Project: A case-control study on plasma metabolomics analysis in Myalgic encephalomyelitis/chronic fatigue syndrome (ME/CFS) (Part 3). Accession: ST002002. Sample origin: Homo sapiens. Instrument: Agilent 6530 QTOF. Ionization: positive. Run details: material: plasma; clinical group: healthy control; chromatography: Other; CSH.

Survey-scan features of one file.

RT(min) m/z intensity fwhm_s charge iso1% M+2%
5.94 736.542 6.2e4 5 1 52 16
5.94 1342.922 6.0e4 4 1 96 47
5.94 746.604 3.9e4 9 1 50 19
5.94 722.524 3.1e4 5 1 52 15
5.94 668.618 2.7e4 6 1 47 -
5.94 685.435 2.0e4 5 1 56 19
5.94 1325.894 1.7e4 4 1 94 50
5.94 778.588 8.8e4 5 1 55 27
5.94 792.598 1.2e4 7 1 56 -
5.96 1214.975 1.5e4 4 1 87 44
5.99 552.534 2.2e5 5 1 40 10
5.99 534.523 8.9e4 5 1 39 9
5.99 639.639 6.5e4 4 1 48 11
5.99 574.515 2.1e4 5 1 44 9
5.99 596.571 4.6e4 4 1 45 11
5.99 653.654 3.3e4 4 1 43 16
6.01 770.604 2.3e4 7 1 52 -
6.02 796.620 7.2e4 7 1 54 17
6.04 822.635 1.5e4 7 1 58 -
6.06 753.562 3.8e4 6 1 29 -
6.06 800.615 1.6e4 6 1 53 -
6.07 838.631 5.0e4 6 1 56 19
6.08 787.640 1.6e4 2 - - -
6.11 772.620 3.3e4 8 1 53 -
6.13 759.636 2.2e5 7 1 51 15
6.15 762.601 6.6e4 6 1 47 -
6.18 811.667 3.3e5 7 1 58 18
6.19 833.649 1.6e4 7 1 55 23
6.20 785.652 2.3e5 7 1 52 18
6.20 568.565 2.0e4 6 1 51 13
6.20 728.558 1.8e4 6 1 43 18
6.21 788.616 6.7e5 6 1 49 14
6.21 1576.221 2.4e4 4 1 93 57
6.21 810.599 2.3e4 6 - - -
6.22 846.667 1.6e4 7 1 68 -
6.28 814.632 4.3e4 8 - - -
6.30 742.536 1.2e4 6 1 39 -
6.31 815.635 2.6e4 8 1 32 -
6.32 720.553 9.4e4 6 1 48 14
6.34 550.627 7.7e4 6 1 43 10
6.38 610.540 2.3e4 6 1 52 15
6.38 694.633 1.5e4 7 1 45 -
6.42 122.061 1.2e4 15 - - -
6.45 663.565 1.9e4 6 - - -
6.46 706.632 2.0e4 5 - - -
6.47 636.555 7.0e4 6 1 47 -
6.47 773.651 5.3e4 7 1 55 16
6.47 720.648 3.1e4 5 1 48 -
6.47 641.510 1.5e4 5 - - -
6.54 799.667 6.5e4 7 - - -
6.54 653.673 1.9e4 6 - - -
6.55 122.058 1.4e4 3 - - -
6.57 652.670 4.0e4 5 - - -
6.57 800.671 3.6e4 8 1 32 -
6.57 565.565 2.0e4 5 1 42 -
6.57 666.684 1.8e4 5 1 54 -
6.59 696.648 1.4e4 6 1 50 16
6.62 439.212 2.5e4 28 1 19 -
6.65 425.196 3.5e4 29 - - -
6.67 122.059 1.2e4 5 - - -
6.68 824.652 1.3e4 9 - - -
6.74 876.682 1.7e4 5 1 72 -
6.75 813.684 5.3e5 7 1 57 17
6.76 835.665 2.9e4 6 1 54 17
6.77 576.519 1.6e4 7 - - -
6.78 548.503 1.8e5 5 1 42 10
6.78 809.650 2.0e4 6 1 67 22
6.78 475.413 1.5e4 5 - - -
6.79 787.668 4.3e5 7 1 54 15
6.79 618.580 3.4e4 6 1 46 13
6.79 790.664 1.9e4 6 - - -
6.79 604.564 1.3e4 7 - - -
6.80 632.596 4.7e4 7 1 43 -
6.80 575.513 3.2e4 7 - - -
6.80 604.566 1.5e4 7 - - -
6.80 590.549 1.5e4 7 1 40 13
6.92 696.649 1.8e4 6 - - -
6.92 682.633 1.2e4 6 - - -
6.92 612.555 1.9e4 6 1 57 -
6.96 827.699 1.4e4 12 1 61 22
6.98 122.059 1.3e4 10 - - -
6.99 722.664 2.3e4 6 1 48 16
6.99 708.649 1.4e4 5 1 57 -
7.00 638.571 4.3e4 6 1 46 13
7.09 122.059 1.2e4 4 - - -
7.13 801.683 1.6e5 6 1 54 15
7.26 122.061 1.2e4 15 - - -
7.46 815.699 2.6e5 7 1 55 15
7.47 537.440 3.4e4 7 1 20 -
7.47 837.682 1.2e4 7 1 61 25
7.50 536.436 7.6e4 6 - - -
7.55 122.060 1.2e4 34 - - -
7.57 647.458 4.9e4 6 1 54 14
7.67 812.695 1.2e4 6 - - -
7.68 648.627 2.1e4 6 - - -
7.69 622.612 2.6e4 6 1 53 -
8.02 636.626 2.0e4 6 1 51 -
8.06 228.208 1.3e4 197 - - -
8.15 540.468 1.6e4 6 1 53 -
8.15 122.062 1.3e4 12 - - -
8.29 632.633 2.3e4 6 - - -
8.33 650.643 7.0e4 6 1 48 14
8.33 737.749 1.4e4 6 1 61 16
8.35 122.061 1.2e4 23 - - -
8.36 536.436 7.8e4 7 1 43 13
8.44 425.196 3.9e4 171 - - -
8.47 253.239 1.6e4 252 - - -
8.53 439.212 3.3e4 169 - - -
8.64 214.193 1.3e4 193 - - -
8.69 241.221 3.0e4 197 - - -
8.79 226.211 3.5e4 199 - - -
8.79 750.586 1.2e4 4 1 57 -
8.82 122.060 1.3e4 26 - - -
8.88 122.058 1.4e4 4 - - -
9.00 892.739 1.5e4 17 1 61 -
9.07 240.227 1.5e4 196 - - -
9.16 211.193 2.4e5 248 1 13 33
9.16 225.208 2.3e5 199 - - -
9.16 227.205 7.9e4 198 - - -
9.16 816.707 1.6e4 7 1 59 24
9.21 239.224 8.5e4 197 - - -
9.26 919.757 1.5e4 15 - - -
9.30 842.722 2.2e4 10 1 68 23
9.32 918.753 2.2e4 15 - - -
9.33 868.737 4.3e4 16 1 62 -
9.35 938.814 1.2e4 17 1 69 36
9.38 964.827 3.3e4 7 - - -
9.39 894.753 1.1e5 7 1 65 -
9.39 978.847 1.7e4 7 1 79 -
9.41 965.829 2.3e4 7 1 42 -
9.41 950.797 1.8e4 6 1 87 -
9.42 880.717 3.3e4 6 1 71 25
9.42 952.825 1.2e4 14 - - -
9.45 944.769 3.7e4 7 1 70 28
9.56 792.707 2.5e4 6 1 49 -
9.58 818.723 6.8e4 6 1 64 20
9.58 889.805 1.8e4 7 1 43 12
9.59 902.816 2.0e4 7 1 68 22
9.61 888.801 2.7e4 6 - - -
9.67 844.739 1.4e5 7 1 62 22
9.67 914.815 5.9e4 8 1 66 23
9.67 928.831 3.5e4 7 1 63 26
9.67 849.695 1.5e4 7 1 59 20
9.72 688.603 7.9e4 6 1 57 -
9.72 954.847 5.3e4 13 1 61 24
9.72 772.696 2.2e4 6 1 62 18
9.72 758.680 1.6e4 7 1 65 26
9.72 926.804 1.6e4 13 1 56 -
9.73 870.755 2.7e5 11 1 64 22
9.73 940.832 1.1e5 11 1 66 23
9.74 875.711 2.7e4 11 1 64 -
9.75 693.558 1.4e4 6 - - -
9.75 690.609 1.4e4 6 1 21 -
9.76 896.771 4.2e5 7 1 68 25
9.76 966.848 1.4e5 7 1 70 27
9.76 980.864 6.3e4 7 1 71 26
9.76 369.351 3.3e4 6 1 38 -
9.77 901.728 3.8e4 6 1 72 27
9.77 938.813 1.4e4 8 1 65 -
9.78 952.830 1.6e4 7 1 68 -
9.80 920.770 9.7e4 7 1 71 -
9.80 990.848 2.9e4 7 1 80 -
9.82 1004.864 1.5e4 6 - - -
9.84 1016.863 1.3e4 8 1 85 -
9.85 946.785 5.5e4 7 1 81 -
9.90 741.628 1.3e4 5 - - -
9.90 858.754 2.5e4 7 1 62 20
9.90 784.694 2.1e4 6 - - -
9.92 798.710 3.1e4 6 1 64 21
9.92 719.573 1.6e4 6 1 53 21
9.93 714.617 1.2e5 6 1 53 16
9.93 785.698 1.4e4 6 1 40 -
9.94 884.768 1.8e4 8 1 73 34
9.98 864.798 2.1e4 6 1 60 24
9.99 794.722 4.4e4 6 1 56 19
9.99 748.696 2.1e4 6 1 61 26
9.99 734.680 1.9e4 6 1 50 21
10.00 1006.877 2.5e4 6 1 73 30
10.00 992.862 5.6e4 6 1 70 27
10.01 896.769 2.6e5 6 1 66 -
10.01 922.784 2.3e5 6 1 70 -
10.01 664.602 1.1e5 6 1 52 14
10.01 890.815 8.1e4 6 1 58 23
10.01 901.726 2.8e4 6 - - -
10.01 927.742 2.6e4 6 - - -
10.01 370.354 2.6e4 6 1 18 -
10.01 669.557 1.8e4 6 1 56 -
10.02 825.694 2.0e4 6 1 55 25
10.03 820.737 2.0e5 6 1 58 20
10.03 904.830 3.2e4 6 1 54 22
10.06 930.845 7.8e4 6 1 71 23
10.06 851.709 6.3e4 6 1 58 21
10.06 888.795 1.7e4 6 - - -
10.07 916.831 1.9e5 7 1 68 25
10.08 902.803 2.5e4 10 1 58 -
10.09 846.754 7.3e5 7 1 58 19
10.11 914.810 2.8e4 7 1 62 -
10.12 893.700 1.2e4 7 1 74 36
10.13 872.768 2.9e6 6 1 64 21
10.13 942.847 5.4e5 7 1 68 26
10.13 877.725 1.9e5 7 1 62 21
10.13 956.862 1.4e5 7 1 63 24
10.13 928.827 4.5e4 8 1 62 -
10.14 913.796 1.2e4 7 - - -
10.16 898.784 1.5e6 6 1 68 24
10.16 968.862 2.6e5 7 1 70 26
10.16 903.742 1.0e5 7 1 62 21
10.16 982.877 6.7e4 8 1 63 25
10.17 954.843 2.1e4 8 1 79 -
10.18 940.827 1.4e4 10 - - -
10.19 690.618 8.0e5 6 1 51 14
10.19 369.351 5.4e5 6 1 32 5
10.19 695.573 1.0e5 6 1 55 13
10.19 673.591 2.9e4 6 1 56 18
10.19 808.737 1.2e4 6 1 53 18
10.20 948.799 6.2e4 7 1 84 -
10.20 717.629 1.5e4 7 1 60 22
10.21 834.753 3.0e4 7 1 61 23
10.21 760.694 2.1e4 7 1 64 23
10.22 774.711 2.5e4 6 1 71 24
10.27 122.057 1.3e4 69 - - -
10.29 239.224 6.5e4 9 - - -
10.29 425.196 1.9e4 10 1 18 -
10.29 439.212 1.8e4 8 1 15 -
10.29 860.769 7.2e4 7 1 60 21
10.29 241.221 2.4e4 9 - - -
10.30 930.843 3.6e4 6 1 63 -
10.30 888.790 1.6e4 9 - - -
10.34 886.784 5.7e4 8 1 74 -
10.34 640.602 4.5e4 5 1 47 13
10.34 995.882 3.9e4 8 - - -
10.34 1008.893 2.0e4 7 1 74 30
10.34 1268.124 1.3e4 2 1 100 46
10.36 301.141 1.7e4 14 1 22 -
10.37 994.879 4.8e4 9 - - -
10.37 903.742 3.5e4 5 1 63 -
10.37 929.760 2.7e4 8 1 65 -
10.38 898.785 3.8e5 6 1 69 -
10.38 950.816 3.6e4 14 1 93 -
10.39 924.801 3.0e5 10 1 73 -
10.39 736.696 2.9e4 6 1 61 18
10.39 750.712 2.8e4 7 1 64 16
10.39 671.574 3.2e5 6 1 52 -
10.39 280.162 3.7e4 9 - - -
10.39 729.533 1.8e4 6 - - -
10.39 722.681 1.3e4 7 - - -
10.39 708.664 1.2e4 7 1 55 -
10.40 649.591 3.3e4 6 - - -
10.40 1323.165 1.7e4 6 1 26 -
10.43 673.580 4.3e4 6 1 22 -
10.43 650.595 1.8e4 6 - - -
10.44 666.617 3.6e6 6 1 55 14
10.44 369.350 1.9e6 6 1 28 5
10.44 822.755 3.3e5 6 1 59 20
10.44 279.159 1.9e5 8 - - -
10.44 391.283 1.4e5 8 1 27 -
10.44 1320.155 9.0e4 6 1 97 52
10.44 205.085 7.7e4 8 - - -
10.44 892.831 6.6e4 7 1 67 23
10.44 1017.936 6.3e4 6 1 75 34
10.44 149.023 5.8e4 8 - - -
10.44 796.738 4.0e4 6 1 57 -
10.44 694.636 2.1e4 7 - - -
10.44 827.710 2.0e4 6 1 69 24
10.44 906.843 2.0e4 4 - - -
10.46 848.769 1.5e6 6 1 60 20
10.46 853.726 8.4e4 7 1 59 18
10.46 693.631 4.2e4 9 - - -
10.46 890.810 1.6e4 7 1 62 -
10.48 918.848 2.5e5 7 1 64 23
10.48 692.634 4.0e4 5 - - -
10.49 932.861 6.2e4 8 1 58 22
10.49 878.799 5.2e4 6 - - -
10.49 931.849 4.8e4 7 - - -
10.49 915.812 3.0e4 5 - - -
10.49 937.700 1.9e4 6 1 64 -
10.49 904.821 3.7e4 8 - - -
10.49 882.751 1.2e4 7 - - -
10.51 874.785 5.4e6 6 1 66 23
10.51 944.863 9.6e5 6 1 68 24
10.51 879.742 2.8e5 6 1 62 20
10.51 930.846 7.5e4 6 - - -
10.51 895.716 1.9e4 6 1 70 34
10.52 958.879 2.2e5 7 1 69 25
10.52 916.827 5.0e4 7 1 54 -
10.53 900.800 2.1e6 6 1 69 25
10.53 970.879 2.9e5 7 1 69 27
10.53 948.873 1.4e4 5 - - -
10.53 929.816 1.7e4 8 - - -
10.55 905.760 1.0e5 7 1 65 22
10.56 928.818 4.4e4 9 - - -
10.56 942.843 2.4e4 9 1 64 -
10.57 956.862 2.7e4 9 1 71 -
10.58 984.894 9.0e4 8 1 73 28
10.62 836.769 2.2e4 9 1 57 22
10.65 122.055 1.4e4 37 - - -
10.68 862.785 8.5e4 6 1 65 19
10.68 933.865 2.8e4 6 1 41 11
10.68 888.800 7.9e4 8 1 74 30
10.73 952.833 1.8e4 13 - - -
10.73 228.208 1.2e4 16 - - -
10.73 241.221 2.7e4 17 - - -
10.73 425.197 2.3e4 15 - - -
10.77 439.212 2.0e4 15 - - -
10.78 211.193 2.3e5 17 1 13 32
10.78 225.208 2.2e5 16 1 14 34
10.78 239.224 8.0e4 16 1 17 -
10.78 996.897 4.6e4 5 1 70 28
10.78 186.057 4.3e4 17 1 15 -
10.78 953.834 2.0e4 13 1 58 -
10.78 1010.911 2.5e4 4 1 83 34
10.82 926.822 1.9e5 6 1 75 -
10.82 931.781 1.5e4 4 - - -
10.83 855.748 4.9e4 6 1 60 22
10.83 963.910 1.1e4 8 - - -
10.86 850.793 9.0e5 6 1 56 19
10.86 920.871 1.6e5 6 1 67 23
10.86 960.902 1.5e5 7 1 71 26
10.86 824.776 9.0e4 6 1 56 18
10.86 392.288 2.4e4 8 - - -
10.86 894.854 2.1e4 7 1 62 -
10.86 897.739 1.4e4 7 1 71 -
10.87 876.807 3.9e6 6 1 65 22
10.87 946.887 6.7e5 6 1 67 24
10.87 881.764 2.2e5 7 1 61 21
10.87 934.884 4.8e4 7 1 59 -
10.87 918.850 3.6e4 7 1 60 -
10.87 917.834 1.9e4 5 - - -
10.87 939.723 1.4e4 7 1 63 50
10.88 932.868 5.5e4 7 1 61 -
10.89 902.822 1.6e6 7 1 69 25
10.89 972.900 2.3e5 8 1 71 29
10.89 391.285 8.2e4 8 - - -
10.89 1019.958 2.9e4 6 1 78 35
10.89 958.884 2.0e4 9 1 68 -
10.91 668.638 2.9e5 7 1 54 13
10.92 369.352 9.6e5 7 1 28 5
10.92 907.780 9.5e4 8 1 66 23
10.92 1324.195 4.9e4 7 1 91 50
10.92 673.592 3.5e4 7 1 46 19
10.93 1298.179 4.4e4 6 1 97 56
10.93 1272.160 1.3e4 4 1 95 47
10.93 929.836 8.1e4 8 1 48 16
10.93 928.834 7.7e4 10 - - -
10.94 986.914 6.0e4 9 1 74 29
10.94 944.864 1.6e4 9 1 58 -
11.02 890.814 4.8e4 7 1 68 -
11.02 864.800 2.1e4 10 1 63 27
11.02 912.879 1.3e4 6 - - -
11.02 122.058 1.2e4 3 - - -
11.03 897.845 1.4e4 6 1 44 -
11.05 869.831 3.2e5 6 1 62 20
11.05 939.909 1.6e5 6 1 69 22
11.05 953.924 8.7e4 6 1 68 28
11.05 874.787 3.4e4 6 1 67 -
11.05 911.876 2.1e4 6 - - -
11.05 925.893 2.1e4 6 1 71 22
11.05 868.824 1.7e4 5 - - -
11.06 896.840 2.2e4 6 - - -
11.17 122.056 1.3e4 8 - - -
11.24 960.892 1.5e4 7 1 69 -
11.24 946.876 1.5e4 7 1 61 -
11.25 920.862 1.2e4 7 1 60 -
11.26 904.831 2.5e5 6 1 68 25
11.26 878.816 1.8e5 6 1 68 21
11.26 974.909 1.1e5 6 1 68 26
11.26 948.893 9.1e4 6 1 69 26
11.26 962.908 5.5e4 6 1 66 25
11.26 988.924 5.3e4 7 1 77 27
11.26 931.848 3.9e4 6 1 48 17
11.26 852.800 3.7e4 9 1 55 -
11.26 930.846 3.4e4 8 - - -
11.26 922.877 2.3e4 7 1 59 22
11.26 909.791 2.2e4 6 1 68 24
11.26 883.773 1.6e4 6 1 57 28
11.26 936.889 1.6e4 7 1 58 -
11.26 934.875 1.5e4 7 - - -
11.26 1000.924 1.4e4 8 - - -
11.37 722.680 4.4e4 6 1 51 15
11.37 367.333 3.3e4 5 1 30 -
11.37 369.350 1.8e4 7 1 32 -
11.37 792.757 1.7e4 6 1 66 25
11.38 806.773 1.9e4 6 1 54 25
11.48 425.196 3.2e4 42 - - -
11.48 439.212 2.5e4 43 - - -
11.51 240.227 1.4e4 44 - - -
11.51 880.832 1.4e4 10 - - -
11.61 906.846 2.3e4 6 1 77 28
11.61 976.923 1.2e4 6 1 66 36
11.63 932.861 1.7e4 9 1 81 34
11.68 958.878 1.2e4 6 1 68 -
11.74 369.350 2.1e6 6 1 31 5
11.74 724.695 1.9e6 6 1 56 16
11.74 1436.310 1.9e5 6 1 108 62
11.74 279.158 1.8e5 9 1 18 3
11.74 1076.012 1.5e5 5 1 85 37
11.74 729.652 1.2e5 6 1 54 17
11.74 391.283 1.0e5 8 1 29 6
11.74 707.669 2.1e4 6 1 53 18
11.74 752.713 1.8e4 10 1 36 -
